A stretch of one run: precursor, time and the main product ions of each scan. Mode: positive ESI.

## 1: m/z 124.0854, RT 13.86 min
```
124.0854   100
121.9600   1
107.0571   1
97.0758   1
83.0608   2
```

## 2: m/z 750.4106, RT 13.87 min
```
713.3964   6
712.3875   7
712.3571   6
711.3796   51
710.3777   36
709.4631   6
709.3807   100
709.3179   10
696.3461   15
695.3423   7
693.3583   11
693.3240   11
639.2913   6
630.4905   7
487.1802   12
431.1202   5
428.1862   5
421.2790   6
387.2037   5
381.1605   5
335.0670   5
317.0411   5
299.0439   5
282.1091   5
271.0712   6
237.1037   7
190.9007   5
159.1158   5
```

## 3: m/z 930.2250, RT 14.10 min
```
930.2250   100
503.1104   6
448.0933   6
447.1159   8
446.1228   10
445.1266   6
430.0829   6
429.0865   11
374.0950   6
373.0971   20
372.1069   20
371.1288   9
371.0967   9
361.0263   5
359.0240   6
356.0728   9
355.0638   6
341.0352   9
341.0029   5
301.0634   5
299.0574   7
286.0057   6
285.0121   5
284.0459   10
225.0438   5
224.0480   6
191.0048   5
182.9695   7
```

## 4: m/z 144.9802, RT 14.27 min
```
144.9801   44
133.9611   2
131.9594   24
123.9623   6
122.9644   2
121.9644   100
```

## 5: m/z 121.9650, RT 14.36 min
```
121.9639   100
106.0587   2
```

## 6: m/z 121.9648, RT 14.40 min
```
121.9646   100
103.9508   1
```

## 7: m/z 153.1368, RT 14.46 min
```
153.1390   100
153.0984   5
153.0765   4
152.1145   6
152.0798   19
```

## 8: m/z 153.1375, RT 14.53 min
```
153.1368   100
84.0601   5
```

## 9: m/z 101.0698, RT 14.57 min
```
101.0700   100
88.9976   6
```

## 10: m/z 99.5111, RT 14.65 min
```
98.0060   49
97.0074   100
94.9457   3
89.0464   5
89.0023   15
88.0029   44
83.9945   3
79.9960   5
78.9971   7
74.9102   4
```

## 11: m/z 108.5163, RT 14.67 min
```
98.9389   6
98.0117   100
97.0091   33
96.0103   14
93.0041   12
88.0029   6
86.9979   9
85.9463   6
```

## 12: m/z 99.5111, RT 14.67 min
```
98.0066   50
97.0084   100
92.9429   2
89.0006   31
88.0020   66
87.0040   4
84.9941   3
84.9441   3
83.9956   11
80.0039   4
78.9992   11
76.9319   2
74.9384   9
```

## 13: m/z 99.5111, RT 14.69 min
```
98.0049   36
97.0083   100
96.0077   5
88.9992   25
88.0254   5
88.0026   42
83.9959   3
79.9971   3
78.9969   8
76.9260   3
74.9399   3
```

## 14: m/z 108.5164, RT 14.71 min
```
106.0377   3
106.0096   4
105.0134   5
104.0171   5
99.9454   5
98.0130   23
97.0297   3
96.1261   2
96.0081   58
95.0104   6
90.9533   8
89.0068   4
87.0023   100
86.0053   8
85.0050   4
82.9926   2
77.9986   10
76.9976   3
```

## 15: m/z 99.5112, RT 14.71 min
```
98.0093   36
97.0076   100
96.0053   12
92.9457   9
90.9618   8
89.0015   33
88.0020   74
87.0037   63
79.9943   8
79.0154   7
78.9974   21
74.9374   6
```

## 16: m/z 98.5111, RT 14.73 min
```
97.0084   23
96.0077   58
95.0309   3
95.0102   3
91.0034   2
90.9455   2
89.0015   3
88.0031   19
87.0034   100
86.0060   7
83.9933   4
81.9579   3
78.9978   8
77.9980   7
```

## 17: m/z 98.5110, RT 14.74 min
```
97.0093   24
96.0087   63
95.0117   2
90.9454   2
88.0211   3
88.0033   10
87.0023   100
86.0061   2
85.0201   2
78.9979   3
77.9975   20
```

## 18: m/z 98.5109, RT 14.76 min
```
97.0071   12
96.0085   73
88.0205   2
88.0047   8
87.1196   2
87.0032   100
86.0052   12
83.9946   2
78.9994   2
77.9977   16
```

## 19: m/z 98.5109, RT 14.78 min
```
97.0084   21
96.0095   78
95.0096   8
94.9603   2
92.9463   3
91.9998   3
90.9468   5
88.0218   4
87.0025   100
86.0064   3
82.9945   6
78.9989   9
77.9982   11
```

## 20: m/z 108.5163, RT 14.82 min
```
106.0309   16
101.0461   10
99.9465   9
98.0161   9
97.9520   18
97.0264   44
96.0068   45
95.9913   9
95.0281   13
95.0104   7
90.9002   5
87.0019   100
86.0028   9
85.0495   12
77.9981   29
```

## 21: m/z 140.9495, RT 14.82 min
```
140.9497   100
134.9949   13
131.9457   3
130.9643   5
128.9414   11
118.9421   3
117.9573   7
113.9625   19
112.9577   6
108.9582   6
101.9351   8
99.9457   6
98.9718   8
90.9465   20
88.9310   6
85.9553   5
74.9495   6
```

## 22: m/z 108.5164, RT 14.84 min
```
106.0314   21
105.0139   14
99.9445   4
99.0085   3
98.0109   4
97.0285   23
96.9969   3
96.0080   54
95.0111   4
89.9341   6
88.0013   2
87.0033   100
86.0060   21
82.0012   7
77.9975   29
```

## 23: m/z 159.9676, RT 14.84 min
```
159.9664   11
153.9532   38
149.9818   8
147.9581   16
146.9597   67
143.9685   6
140.9509   12
135.9452   75
133.9898   47
132.9432   9
131.9673   15
130.9669   10
129.9503   14
128.9500   100
126.9695   19
125.9876   11
118.9424   10
117.9470   14
117.9368   12
116.9882   16
116.9188   9
115.9792   22
114.9601   9
108.9561   9
101.9621   6
99.9502   9
98.9763   16
74.9531   10
```

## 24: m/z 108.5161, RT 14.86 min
```
106.0304   5
105.0126   10
99.9484   19
99.0625   2
98.0143   3
97.9880   2
97.9250   4
97.0271   8
97.0015   4
96.0086   48
95.0115   2
90.9887   4
88.0196   3
87.0033   100
86.0053   29
85.0085   4
82.9969   3
82.9856   3
77.9965   30
77.0041   8
```

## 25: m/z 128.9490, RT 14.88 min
```
128.9478   100
126.0112   14
118.9422   10
107.0079   5
106.0301   5
102.0126   10
97.0275   26
92.9506   14
90.9463   20
88.0214   10
86.9712   10
```

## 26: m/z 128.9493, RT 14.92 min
```
128.9480   100
124.9579   11
120.9580   6
117.0221   14
113.9591   24
106.9749   12
106.0345   14
100.0232   8
99.0002   14
97.0275   15
75.9290   9
```

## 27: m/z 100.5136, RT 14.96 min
```
99.0099   3
98.9727   2
98.0083   2
97.0099   17
96.0094   33
93.9829   3
91.1043   2
90.9467   10
89.9410   2
88.9993   5
88.9503   2
88.0032   8
87.0034   100
86.0040   2
85.9607   2
85.0058   2
84.9925   2
82.9938   1
81.9404   2
79.9958   1
77.9980   24
```

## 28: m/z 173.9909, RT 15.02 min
```
164.9401   11
154.9756   15
150.9666   63
149.9460   14
148.9740   9
147.0046   9
145.0092   9
142.9582   22
141.9563   11
135.9445   17
132.9568   100
132.0046   10
131.9255   8
131.0014   9
129.9931   9
128.9386   9
126.9371   11
118.9416   24
117.9393   11
113.9673   20
111.9870   12
102.9645   10
102.9357   9
96.9370   11
92.8926   8
90.9467   50
90.9039   20
84.9574   10
```

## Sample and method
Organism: Citrus sinensis
Mass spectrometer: maXis 4G
Preparation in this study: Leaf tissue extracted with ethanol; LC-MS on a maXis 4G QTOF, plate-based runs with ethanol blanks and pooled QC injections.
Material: leaf
Extract: ethanol
Strain: Valencia orange
Data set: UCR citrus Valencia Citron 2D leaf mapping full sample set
